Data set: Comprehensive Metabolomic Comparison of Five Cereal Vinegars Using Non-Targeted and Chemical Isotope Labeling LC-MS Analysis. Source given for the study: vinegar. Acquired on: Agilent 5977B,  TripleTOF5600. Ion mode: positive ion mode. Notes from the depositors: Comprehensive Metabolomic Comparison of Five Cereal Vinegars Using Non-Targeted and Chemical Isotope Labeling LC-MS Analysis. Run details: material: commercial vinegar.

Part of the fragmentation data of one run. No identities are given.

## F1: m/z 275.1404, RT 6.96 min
dominant (33-100%): 70.0666 / 144.0798 / 204.1183 / 275.1431
intermediate (8-33%): 68.0536 / 86.0982 / 106.0708 / 171.0898 / 188.0726 / 189.0959 / 216.0538 / 258.2057
minor (0-8%): 84.9629 / 86.1073 / 103.0567 / 130.0708 / 132.0751 / 132.0848 / 142.0646 / 153.0170 / 168.0813 / 189.1085

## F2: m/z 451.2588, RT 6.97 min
dominant (33-100%): 144.0813 / 173.1078
intermediate (8-33%): 279.0945
minor (0-8%): 84.0500 / 143.0697 / 145.0845 / 159.0075 / 174.1109 / 245.0892 / 273.0730 / 283.0308 / 344.9977 / 433.2075 / 451.2625

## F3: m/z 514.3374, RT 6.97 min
dominant (33-100%): 199.1767 / 213.1219 / 227.1725 / 338.1035
intermediate (8-33%): 70.0666 / 86.0979 / 116.0691 / 144.0799 / 169.1340 / 173.1070 / 207.0097 / 215.1430 / 255.0641 / 310.1098 / 339.2017 / 342.2356 / 382.1165 / 399.2148
minor (0-8%): 70.0727 / 188.0571 / 227.0676 / 267.1301

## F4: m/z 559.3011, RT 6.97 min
dominant (33-100%): 144.0808 / 173.1059
minor (0-8%): 128.0532 / 143.0706 / 267.1267 / 327.1147 / 541.3171

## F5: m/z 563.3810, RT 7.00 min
dominant (33-100%): 144.0809 / 173.1079
intermediate (8-33%): 391.2302
minor (0-8%): 145.0834 / 174.1120 / 198.1126 / 307.1352 / 479.2572 / 545.2183

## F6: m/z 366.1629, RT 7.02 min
dominant (33-100%): 235.0688 / 253.0766 / 258.1448 / 330.1918 / 348.1993
intermediate (8-33%): 144.0771 / 187.9684 / 204.1625 / 210.1151 / 211.0315 / 212.1291 / 230.1379 / 234.1162 / 253.0559 / 276.1374 / 310.1068
minor (0-8%): 85.0292 / 121.0702 / 145.0849 / 160.0802 / 185.9577 / 193.0190

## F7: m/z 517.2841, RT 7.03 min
dominant (33-100%): 144.0831 / 145.0858 / 173.1080 / 174.1071
intermediate (8-33%): 185.0841
minor (0-8%): 143.0727 / 287.1009 / 386.1731

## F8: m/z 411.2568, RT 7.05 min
dominant (33-100%): 144.0817 / 169.1309 / 173.1052 / 296.1898
intermediate (8-33%): 70.0688 / 197.1262 / 215.1292 / 296.2039
minor (0-8%): 116.0729 / 120.0826 / 145.0822 / 197.1395 / 226.9306 / 311.1548

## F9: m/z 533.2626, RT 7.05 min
dominant (33-100%): 144.0802 / 145.0845 / 173.1078 / 174.1135
intermediate (8-33%): 243.1255
minor (0-8%): 70.0679 / 180.1057 / 197.1195 / 226.1277 / 378.1534

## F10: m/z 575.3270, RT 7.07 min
dominant (33-100%): 213.1251 / 214.1272
intermediate (8-33%): 70.0681 / 144.0796 / 173.1098 / 235.1430 / 236.1545 / 264.1424 / 313.2032 / 460.2679
minor (0-8%): 71.0686 / 72.0834 / 136.0742 / 137.0806 / 147.0796 / 197.1205 / 264.1360 / 333.2191 / 372.1522

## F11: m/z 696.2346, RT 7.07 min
dominant (33-100%): 177.0555 / 309.0951
intermediate (8-33%): 145.0278 / 441.1327
minor (0-8%): 149.0484 / 195.0652 / 226.1224 / 227.1156 / 245.1321 / 351.1125 / 354.1947 / 415.1270 / 441.1142 / 441.1557 / 454.2625 / 469.2245 / 469.2606 / 470.2297 / 567.1236

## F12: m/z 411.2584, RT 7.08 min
dominant (33-100%): 144.0816 / 169.1358 / 173.1061 / 197.1263 / 296.2010
intermediate (8-33%): 70.0683 / 72.0839 / 120.0828 / 207.0780 / 215.1447 / 234.0827
minor (0-8%): 116.0754 / 145.0824 / 154.0502 / 159.0916 / 197.1425 / 215.1309

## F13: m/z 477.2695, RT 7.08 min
dominant (33-100%): 144.0801 / 173.1126
intermediate (8-33%): 150.0556 / 297.0495 / 363.1364 / 459.1310
minor (0-8%): 70.0666 / 150.0608 / 231.0964

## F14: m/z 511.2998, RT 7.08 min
dominant (33-100%): 144.0808 / 173.1070
intermediate (8-33%): 86.0911 / 354.1857
minor (0-8%): 70.0680 / 102.0554 / 115.0823 / 145.0816 / 156.0764 / 171.0928 / 226.1219 / 285.1279 / 339.2072 / 382.1614

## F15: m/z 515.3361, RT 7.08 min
dominant (33-100%): 86.1029 / 116.0710 / 144.0792 / 185.1637 / 199.1808 / 200.1762 / 213.1556 / 214.1344 / 227.1743 / 228.1793 / 343.2463 / 343.2623 / 354.0795 / 400.2044 / 461.2179 / 479.2143
intermediate (8-33%): 86.0953 / 166.0540 / 173.1007 / 200.1889 / 213.1226 / 301.1620

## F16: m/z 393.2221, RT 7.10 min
dominant (33-100%): 144.0799 / 173.1102
intermediate (8-33%): 86.1051 / 149.0150 / 150.0243 / 151.0283 / 174.1079 / 205.0992 / 212.1549 / 216.1438 / 243.1264 / 250.1710 / 261.0628 / 280.0843 / 280.1071 / 375.1951
minor (0-8%): 85.0518 / 110.0757 / 137.0728 / 143.0670 / 167.0808 / 227.0823

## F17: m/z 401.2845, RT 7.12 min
dominant (33-100%): 144.0826 / 165.1024 / 171.0900 / 288.2050 / 313.1503
intermediate (8-33%): 70.0661 / 86.1026 / 156.0468 / 159.1166 / 173.1082 / 175.1160 / 182.0225 / 182.0845 / 187.1061 / 213.1583 / 270.1915 / 299.0981 / 341.1289
minor (0-8%): 72.0806 / 168.0794 / 253.1722

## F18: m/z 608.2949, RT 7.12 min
dominant (33-100%): 366.1602 / 366.1962 / 441.1417 / 590.2086
intermediate (8-33%): 124.0359 / 144.0852 / 173.1041 / 177.0539 / 309.1075 / 364.2110 / 366.1366 / 366.1772 / 366.2202 / 396.1531 / 403.0458 / 436.2297
minor (0-8%): 144.0742 / 150.0510 / 265.1604 / 309.0844 / 364.2258

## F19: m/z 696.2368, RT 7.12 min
dominant (33-100%): 177.0555 / 309.0967 / 436.1766 / 454.1865
intermediate (8-33%): 145.0260 / 212.0599 / 263.0710 / 309.0771 / 441.1222 / 441.1414 / 454.2685 / 470.2400 / 487.1906 / 505.2007 / 523.2146
minor (0-8%): 226.1201 / 227.1143 / 271.0901 / 291.0992 / 339.2162 / 392.1899 / 454.2301

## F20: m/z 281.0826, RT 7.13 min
dominant (33-100%): 91.0527 / 121.9891 / 149.0208 / 150.0212 / 151.0282 / 170.0471 / 235.1450 / 263.0688 / 281.0787
intermediate (8-33%): 56.9661 / 108.0107 / 122.0224 / 137.0394 / 150.9073 / 207.0314 / 217.0674 / 235.0721 / 248.9986 / 253.0838 / 263.0479 / 265.0148
minor (0-8%): 248.9841

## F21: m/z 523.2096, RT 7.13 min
dominant (33-100%): 487.1913 / 505.1974
intermediate (8-33%): 121.9879 / 170.0550 / 235.0724 / 253.0809 / 263.0676 / 281.0849
minor (0-8%): 144.0795 / 152.0397 / 206.0075 / 224.0845 / 235.0963 / 263.1663 / 295.0497 / 459.1741 / 487.2317 / 505.1274 / 505.1439

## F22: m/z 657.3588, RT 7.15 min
dominant (33-100%): 144.0798 / 173.1062
intermediate (8-33%): 415.2361
minor (0-8%): 143.0744 / 415.1635

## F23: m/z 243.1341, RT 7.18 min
dominant (33-100%): 84.0459 / 86.0979
intermediate (8-33%): 56.0524 / 132.1022 / 197.1288
minor (0-8%): 129.0659 / 141.0662 / 152.1072 / 243.1338

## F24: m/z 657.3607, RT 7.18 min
dominant (33-100%): 144.0808 / 173.1080
intermediate (8-33%): 415.2371
minor (0-8%): 243.1230 / 657.3546

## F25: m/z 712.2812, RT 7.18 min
dominant (33-100%): 408.1561 / 452.1454 / 503.1568
intermediate (8-33%): 243.1378 / 281.0564 / 297.0559 / 338.0790 / 470.1448 / 470.1685 / 521.1711 / 539.1757
minor (0-8%): 251.0530 / 279.0378 / 279.0470 / 310.0834 / 390.1567 / 433.1137 / 451.1503 / 469.1391 / 487.1844 / 505.1900 / 539.1990

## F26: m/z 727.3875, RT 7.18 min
dominant (33-100%): 243.1322 / 485.2568
intermediate (8-33%): 132.1035 / 197.1290
minor (0-8%): 86.0967 / 217.1160 / 225.1274 / 485.1666 / 709.2827 / 727.3835

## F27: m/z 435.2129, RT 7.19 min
dominant (33-100%): 86.0980 / 128.1069 / 132.1000 / 168.0728 / 197.1278 / 212.0615 / 243.1331 / 263.0744 / 265.0881 / 385.1721
intermediate (8-33%): 84.0469 / 97.9939 / 152.0386 / 166.0541 / 170.0487 / 174.1118 / 230.0678 / 253.0837 / 281.0809 / 322.1208 / 392.1797 / 392.1956

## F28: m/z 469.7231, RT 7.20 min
dominant (33-100%): 263.0679 / 436.1740
intermediate (8-33%): 86.0981 / 132.1022 / 197.1284 / 212.0573 / 243.1355 / 253.0862 / 408.1463 / 454.1825
minor (0-8%): 84.0486 / 97.9913 / 121.9891 / 128.1088 / 152.0393 / 164.0340 / 166.0513 / 168.0690 / 174.1224 / 281.0819 / 295.0547 / 392.1913

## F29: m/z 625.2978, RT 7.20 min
dominant (33-100%): 243.1347 / 487.1835 / 505.1973 / 523.2104
intermediate (8-33%): 197.1310 / 263.0718 / 281.0823
minor (0-8%): 84.0463 / 86.0979 / 132.1041 / 140.0101 / 225.1249 / 253.0796 / 374.0874 / 383.0840 / 383.1312 / 383.1796 / 394.1662 / 459.1788 / 504.2043 / 523.1708 / 541.2019

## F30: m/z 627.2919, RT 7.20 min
dominant (33-100%): 385.1605 / 436.1769 / 454.1856
intermediate (8-33%): 212.0602 / 392.1830
minor (0-8%): 166.0549 / 168.0676 / 230.0704 / 253.0873 / 263.0693 / 265.0852 / 281.0822 / 322.1113 / 341.1070 / 434.7859 / 609.2344 / 627.2922

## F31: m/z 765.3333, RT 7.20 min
dominant (33-100%): 487.1848 / 505.1997 / 523.2045
intermediate (8-33%): 765.3340
minor (0-8%): 253.0863 / 263.0697 / 281.0828 / 394.1622 / 505.1413 / 523.0728

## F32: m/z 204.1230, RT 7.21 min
dominant (33-100%): 86.0983
intermediate (8-33%): 174.0952 / 188.1056
minor (0-8%): 81.0720 / 160.0764

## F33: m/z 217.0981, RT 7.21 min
dominant (33-100%): 115.0537 / 142.0638 / 170.0603
intermediate (8-33%): 116.0491 / 140.0511 / 188.0742
minor (0-8%): 65.0436 / 89.0415 / 91.0525 / 128.0684 / 132.0784 / 141.0597 / 142.0865 / 143.0724 / 144.0810

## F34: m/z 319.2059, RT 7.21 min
dominant (33-100%): 72.0826 / 73.0864 / 132.1042 / 133.1039 / 144.0820 / 144.0986 / 160.1099 / 170.0585 / 184.0818 / 219.1313 / 220.1385 / 272.0932 / 301.1253
intermediate (8-33%): 60.0479 / 156.0802 / 159.1123 / 167.0714 / 169.0795 / 174.1298 / 180.0833 / 187.1043 / 187.1148

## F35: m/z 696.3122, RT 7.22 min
dominant (33-100%): 436.1736 / 454.1864 / 523.2084
intermediate (8-33%): 212.0595 / 263.0690 / 392.1878 / 487.1801 / 505.1984 / 696.3031
minor (0-8%): 168.0678 / 253.0897 / 265.0838 / 281.0820 / 322.1021 / 333.1420 / 454.2779 / 505.1591

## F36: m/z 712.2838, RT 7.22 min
dominant (33-100%): 408.1562 / 452.1452 / 470.1523 / 503.1600 / 521.1728
intermediate (8-33%): 281.0598 / 297.0529 / 338.0782 / 469.1497 / 539.1915
minor (0-8%): 243.1321 / 251.0414 / 253.0631 / 279.0424 / 362.1524 / 390.1478 / 470.2143 / 488.1770 / 505.2018 / 523.2050 / 539.1653 / 712.2906

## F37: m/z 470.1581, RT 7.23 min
dominant (33-100%): 281.0583 / 408.1548 / 452.1440
intermediate (8-33%): 226.1179 / 253.0647 / 297.0569 / 297.1253 / 338.0805 / 390.1440 / 406.1407 / 436.1740
minor (0-8%): 132.1012 / 139.9743 / 179.1154 / 197.1282 / 217.1343 / 243.1308 / 245.1315 / 279.0403 / 307.1093 / 352.1333 / 437.1870

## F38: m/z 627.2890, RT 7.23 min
dominant (33-100%): 385.1597 / 436.1717 / 454.1849
intermediate (8-33%): 212.0555
minor (0-8%): 152.0352 / 168.0672 / 230.0704 / 253.0863 / 263.0703 / 265.0838 / 272.0790 / 281.0827 / 297.1494 / 322.1012 / 392.1687 / 392.1902 / 418.1717 / 627.2921

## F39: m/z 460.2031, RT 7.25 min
dominant (33-100%): 189.0759 / 422.1835
intermediate (8-33%): 86.0996 / 128.1092 / 170.0624 / 171.0641 / 188.0714 / 218.0743 / 218.1439 / 269.0865 / 287.1060 / 308.1151 / 348.1903 / 363.1518 / 414.2179 / 442.1949 / 460.2059
minor (0-8%): 179.1169 / 218.0925 / 243.1346 / 251.0651 / 255.1379

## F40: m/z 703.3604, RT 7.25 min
dominant (33-100%): 342.1635 / 703.3535
intermediate (8-33%): 235.1444 / 245.1153 / 263.1381 / 461.2191
minor (0-8%): 126.0539 / 136.0744 / 197.1286 / 287.0909 / 327.1304 / 423.1885 / 423.2031 / 441.2323 / 459.2667 / 461.1920 / 461.2483 / 500.1115 / 512.1874 / 530.2351 / 533.1637 / 533.1842

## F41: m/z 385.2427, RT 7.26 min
dominant (33-100%): 212.0584
intermediate (8-33%): 73.0668 / 97.9935 / 147.1029 / 152.0377 / 166.0512 / 168.0703 / 230.0758
minor (0-8%): 55.0576 / 57.0351 / 70.0689 / 75.0449 / 131.0671 / 136.0036 / 149.0748 / 170.0473 / 221.1425 / 254.0977 / 272.0849 / 280.0478 / 297.1552 / 343.1570

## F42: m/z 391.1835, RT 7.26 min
dominant (33-100%): 149.0225 / 218.0757
intermediate (8-33%): 371.1720 / 391.1844
minor (0-8%): 57.0739 / 71.0895 / 86.0626 / 86.0976 / 120.0818 / 121.0278 / 128.1055 / 142.0661 / 167.0410 / 170.0616 / 171.0601 / 188.0688 / 212.0620 / 232.1425 / 299.1365 / 345.1766

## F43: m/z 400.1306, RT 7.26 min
dominant (33-100%): 144.1016 / 213.0708 / 227.0936 / 241.0586 / 310.1390 / 313.1155
intermediate (8-33%): 72.0835 / 110.0709 / 113.9644 / 115.9822 / 174.0982 / 183.0343 / 183.0489 / 199.0534 / 226.1100 / 227.1234 / 310.1206 / 313.0989 / 336.1797 / 354.1768 / 358.1879 / 382.1935

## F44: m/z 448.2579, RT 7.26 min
dominant (33-100%): 144.0789 / 145.0810 / 174.1121
intermediate (8-33%): 113.9655 / 156.0130 / 214.1324 / 263.0670 / 362.0913
minor (0-8%): 86.1022 / 187.1442 / 213.1351 / 241.1178

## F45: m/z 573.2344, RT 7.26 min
dominant (33-100%): 310.1339 / 400.1295 / 441.1650
intermediate (8-33%): 145.0238 / 172.9981 / 183.0296 / 199.0549 / 241.0638 / 242.0665 / 269.0925 / 299.1410 / 313.1180 / 331.0869 / 555.1850 / 573.2426
minor (0-8%): 144.0753 / 177.0457 / 196.0987 / 197.1228 / 212.0538 / 331.1465 / 400.1811

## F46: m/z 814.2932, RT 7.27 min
dominant (33-100%): 177.0537 / 309.0963 / 441.1443
intermediate (8-33%): 145.0271 / 533.1912
minor (0-8%): 69.0370 / 117.0333 / 195.0627 / 269.1018 / 312.1756 / 338.1466 / 401.1607 / 405.1078 / 441.1143 / 533.1553 / 752.2164 / 814.2906

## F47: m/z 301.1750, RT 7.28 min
dominant (33-100%): 70.0669
intermediate (8-33%): 86.0972 / 183.1252 / 193.0679 / 193.0819 / 204.1246 / 208.0983 / 211.1038 / 212.0505 / 237.1002 / 283.1155
minor (0-8%): 72.0824 / 84.0444 / 144.1003 / 155.1203 / 180.0851 / 183.0936 / 183.1146 / 183.1478 / 197.1232 / 207.0975 / 255.1142

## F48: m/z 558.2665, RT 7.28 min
dominant (33-100%): 212.0577 / 385.1609
intermediate (8-33%): 152.0369 / 168.0733 / 297.1429
minor (0-8%): 97.9924 / 144.0746 / 166.0566 / 173.1009 / 223.1265 / 230.0683 / 244.1324 / 297.1213 / 343.1539 / 397.2116 / 438.1894

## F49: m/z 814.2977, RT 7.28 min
dominant (33-100%): 177.0551 / 309.0969
intermediate (8-33%): 145.0321 / 441.1378
minor (0-8%): 115.0418 / 195.0644 / 401.1505 / 405.1239 / 479.2161 / 533.1909 / 590.2836

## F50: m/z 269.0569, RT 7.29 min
dominant (33-100%): 113.9633 / 184.0441
intermediate (8-33%): 70.9633 / 72.9398 / 131.9751 / 145.0843 / 154.0308 / 154.9845 / 157.0093 / 182.0278 / 186.0576 / 187.0497 / 209.1314 / 225.0810 / 227.0821 / 228.0869 / 253.0865
minor (0-8%): 70.0675 / 70.9570 / 142.0633 / 155.9682 / 162.0573

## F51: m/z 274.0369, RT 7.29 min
dominant (33-100%): 86.0972 / 201.0471
intermediate (8-33%): 56.9423 / 113.9632 / 114.9599 / 128.1111 / 156.0026 / 173.0427 / 183.0471 / 201.0359
minor (0-8%): 97.9950 / 173.0534

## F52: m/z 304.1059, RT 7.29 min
dominant (33-100%): 97.9934 / 152.0388 / 212.0605
intermediate (8-33%): 69.0724 / 81.0348 / 81.9614 / 130.0616 / 132.1046 / 141.9885 / 166.0558 / 168.0692 / 235.1151 / 248.0868 / 263.0557 / 286.1431
minor (0-8%): 54.9897 / 55.0591 / 57.0376 / 72.0875 / 111.1156 / 125.0207 / 137.0566

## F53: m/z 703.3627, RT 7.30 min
dominant (33-100%): 342.1661 / 703.3677
intermediate (8-33%): 245.1138 / 263.1451 / 533.1779
minor (0-8%): 70.0680 / 136.0736 / 235.1379 / 441.2363 / 459.2564

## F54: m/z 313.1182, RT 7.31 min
dominant (33-100%): 142.0616 / 160.0708 / 172.0751 / 184.0802 / 199.0832 / 245.0895 / 267.1115 / 313.1143
intermediate (8-33%): 81.0333 / 86.0950 / 91.0533 / 128.0509 / 132.0858 / 144.0769 / 144.0905 / 166.0521 / 199.0941 / 212.0679 / 220.0781 / 267.1349
minor (0-8%): 108.0437 / 250.1078

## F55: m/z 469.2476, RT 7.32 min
dominant (33-100%): 229.1581 / 230.1595
intermediate (8-33%): 70.0685 / 71.0678 / 84.0441 / 213.0988 / 259.0859 / 317.0551 / 423.1801 / 451.2132
minor (0-8%): 130.0710 / 131.0434 / 167.0812 / 168.0837 / 173.1014 / 221.0087 / 228.0908 / 245.1316 / 257.0925 / 261.1008 / 312.1652 / 337.1231

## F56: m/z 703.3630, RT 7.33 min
dominant (33-100%): 342.1667 / 703.3638
intermediate (8-33%): 245.1120 / 441.2328
minor (0-8%): 70.0682 / 136.0757 / 197.1288 / 235.1441 / 263.1417 / 324.1495 / 388.1672 / 441.2538 / 533.1938

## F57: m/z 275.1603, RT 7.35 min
dominant (33-100%): 86.0973 / 158.1159
intermediate (8-33%): 69.0732 / 144.0827
minor (0-8%): 56.0523 / 57.0624 / 70.0682 / 86.0373 / 102.0533 / 133.9685 / 167.0720 / 168.0786 / 170.0567 / 171.0976 / 180.0811 / 257.1225

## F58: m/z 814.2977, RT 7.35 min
dominant (33-100%): 177.0545 / 309.0968
intermediate (8-33%): 441.1392
minor (0-8%): 145.0287 / 195.0586 / 291.0965 / 401.1304 / 423.1215 / 533.1806 / 573.1805 / 705.2385

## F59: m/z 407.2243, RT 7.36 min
dominant (33-100%): 158.1171 / 407.2243
intermediate (8-33%): 86.0967 / 204.1239
minor (0-8%): 132.1069 / 149.0546 / 186.1145 / 204.0924

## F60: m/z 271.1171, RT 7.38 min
dominant (33-100%): 137.0589
intermediate (8-33%): 94.0427 / 122.0336 / 179.0708
minor (0-8%): 56.0515 / 56.9660 / 57.0373 / 66.0505 / 79.0585 / 81.0338 / 99.0445 / 107.0498 / 108.0817 / 119.0490 / 154.0929 / 181.0634 / 181.0786 / 215.0821 / 225.1187 / 225.1621

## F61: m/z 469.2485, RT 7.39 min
dominant (33-100%): 229.1556 / 230.1581
intermediate (8-33%): 70.0672 / 129.0672 / 241.0995 / 337.1425 / 381.0929 / 405.1627 / 433.1137
minor (0-8%): 71.0703 / 84.0456 / 130.0601 / 167.0811 / 183.1481 / 212.0966 / 213.1090 / 277.0936 / 293.1292 / 303.1243 / 423.2347 / 425.2025 / 439.1496

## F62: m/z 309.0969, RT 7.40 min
dominant (33-100%): 145.0259 / 177.0526
intermediate (8-33%): 89.0400 / 117.0341 / 149.0534
minor (0-8%): 60.9598 / 69.0352 / 70.0662 / 87.0528 / 134.0356 / 135.0977 / 167.0738 / 177.0769 / 185.0887

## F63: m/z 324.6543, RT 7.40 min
dominant (33-100%): 86.0979 / 158.1171 / 170.0474 / 214.0737 / 242.0706
intermediate (8-33%): 56.9676 / 188.0608 / 260.0742
minor (0-8%): 108.0143 / 140.0350 / 142.0507 / 152.0372 / 153.0187 / 154.0621 / 168.0428 / 180.0730 / 186.1211 / 196.0608 / 204.1255 / 211.0716 / 232.0841 / 260.0872
